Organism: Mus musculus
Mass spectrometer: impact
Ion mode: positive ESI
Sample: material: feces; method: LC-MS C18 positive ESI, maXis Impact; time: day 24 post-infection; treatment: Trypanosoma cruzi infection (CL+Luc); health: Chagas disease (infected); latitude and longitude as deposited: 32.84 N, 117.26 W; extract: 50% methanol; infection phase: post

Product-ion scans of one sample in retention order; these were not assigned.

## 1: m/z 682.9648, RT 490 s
87.050:288 117.096:999 175.136:645 186.129:356 233.178:388 389.252:453 419.228:359 535.308:439 651.396:428 679.461:665

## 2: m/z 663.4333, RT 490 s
103.042:18 117.096:42 175.136:32 389.250:19 433.243:18 549.323:20 607.363:22 634.426:23 661.465:37 663.431:999

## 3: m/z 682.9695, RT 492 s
117.095:340 175.136:311 233.179:203 389.253:173 477.268:238 651.399:151 656.449:149 679.458:999 679.957:432 680.463:226

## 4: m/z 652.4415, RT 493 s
117.095:640 175.138:632 233.177:435 337.275:467 375.199:477 433.243:485 491.284:430 648.916:999 649.422:873 650.416:440

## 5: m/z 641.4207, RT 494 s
117.059:24 117.095:62 175.137:45 331.215:23 447.270:25 505.298:30 612.415:39 612.912:24 621.386:25 641.419:999

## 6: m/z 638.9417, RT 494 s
99.084:354 117.095:999 131.074:348 175.137:399 447.251:555 563.346:538 612.411:621 612.914:499 635.433:583 636.076:391

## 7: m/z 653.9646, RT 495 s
117.094:418 131.074:136 133.092:139 175.138:354 419.266:135 491.285:155 549.320:149 650.409:201 651.414:141 652.410:999

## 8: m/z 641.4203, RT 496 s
117.059:20 117.094:43 175.136:28 389.216:20 389.249:22 447.256:33 505.298:22 563.340:23 612.419:56 641.420:999

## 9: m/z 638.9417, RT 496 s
117.095:928 175.137:613 389.218:410 447.262:523 505.299:463 563.343:478 612.415:992 612.922:730 635.435:999 635.933:514

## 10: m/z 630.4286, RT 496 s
117.058:861 117.096:477 175.138:504 389.221:664 447.259:569 505.304:462 621.384:664 626.906:999 627.410:462 627.908:437

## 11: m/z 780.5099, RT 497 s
117.095:66 175.137:55 186.129:26 233.178:34 389.252:32 447.294:34 551.306:24 667.397:23 725.437:26 780.506:999

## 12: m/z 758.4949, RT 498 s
117.095:72 157.108:28 175.136:61 186.127:26 233.176:28 333.153:22 447.292:31 449.240:24 681.402:27 758.492:999

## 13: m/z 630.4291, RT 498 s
99.084:412 117.059:570 117.096:999 175.137:673 389.217:501 447.257:575 447.290:493 491.317:472 607.398:565 621.381:625

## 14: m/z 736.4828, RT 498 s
117.095:76 157.108:19 175.137:53 186.127:25 233.178:22 389.253:22 463.252:23 637.378:27 695.419:25 736.479:999

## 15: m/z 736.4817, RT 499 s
103.043:27 117.093:49 175.138:36 233.178:31 313.201:27 389.254:30 405.212:24 447.295:25 579.333:26 736.479:999

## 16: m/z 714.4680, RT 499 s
117.096:54 175.137:38 186.128:26 389.254:22 419.227:25 447.294:31 535.305:18 651.389:23 709.439:23 714.466:999

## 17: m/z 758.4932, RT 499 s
117.095:79 157.127:29 175.136:72 186.128:41 233.177:33 313.204:26 391.194:26 447.294:27 623.359:28 758.493:999

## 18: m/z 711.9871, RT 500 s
103.044:560 117.095:999 175.136:703 233.177:554 361.188:392 389.254:440 419.227:422 477.270:444 708.474:446 709.430:385

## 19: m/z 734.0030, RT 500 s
117.095:980 157.126:303 175.137:623 186.128:377 233.179:602 405.214:291 579.336:349 695.422:344 730.489:999 730.989:592

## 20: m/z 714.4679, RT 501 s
117.095:53 175.136:40 233.179:27 389.256:28 419.228:23 447.296:26 535.312:28 593.349:36 651.396:29 714.467:999

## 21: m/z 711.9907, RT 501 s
103.043:470 117.096:999 157.127:322 175.137:717 233.179:472 313.199:359 389.251:396 651.395:451 708.474:550 709.434:568

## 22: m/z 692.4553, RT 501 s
103.044:25 117.095:45 175.138:31 389.256:17 433.241:21 447.300:19 491.290:23 607.371:26 665.411:19 692.454:999

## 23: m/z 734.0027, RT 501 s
103.043:139 117.095:281 157.108:120 175.138:238 233.180:129 463.250:116 729.986:203 730.495:999 730.995:414 731.501:173

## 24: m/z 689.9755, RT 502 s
117.095:999 175.136:736 233.179:319 375.201:303 389.258:406 433.243:308 447.299:314 491.287:345 549.327:280 665.408:345

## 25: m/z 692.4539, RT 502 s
103.043:23 117.095:49 175.136:25 233.180:19 389.249:21 491.280:20 549.326:19 607.367:27 665.409:29 692.453:999

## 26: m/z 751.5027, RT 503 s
117.095:86 157.126:40 175.136:66 186.129:42 313.204:35 389.252:43 447.292:39 551.334:32 667.432:36 751.501:999

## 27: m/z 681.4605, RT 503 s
103.043:473 115.080:366 117.095:685 175.136:428 233.179:363 607.374:462 677.937:689 678.448:999 678.953:886 679.451:475

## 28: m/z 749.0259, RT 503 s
117.094:999 131.074:415 157.109:309 157.125:315 175.137:962 186.126:326 233.177:410 667.429:330 725.468:387 747.471:812

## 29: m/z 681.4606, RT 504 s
117.094:386 157.127:328 175.137:533 233.178:388 433.246:402 677.929:428 678.441:614 678.948:373 679.445:999 679.774:966

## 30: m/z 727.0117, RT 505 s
87.048:389 117.095:999 175.135:702 186.128:407 233.178:739 331.212:382 723.467:395 723.796:723 724.138:404 725.458:942
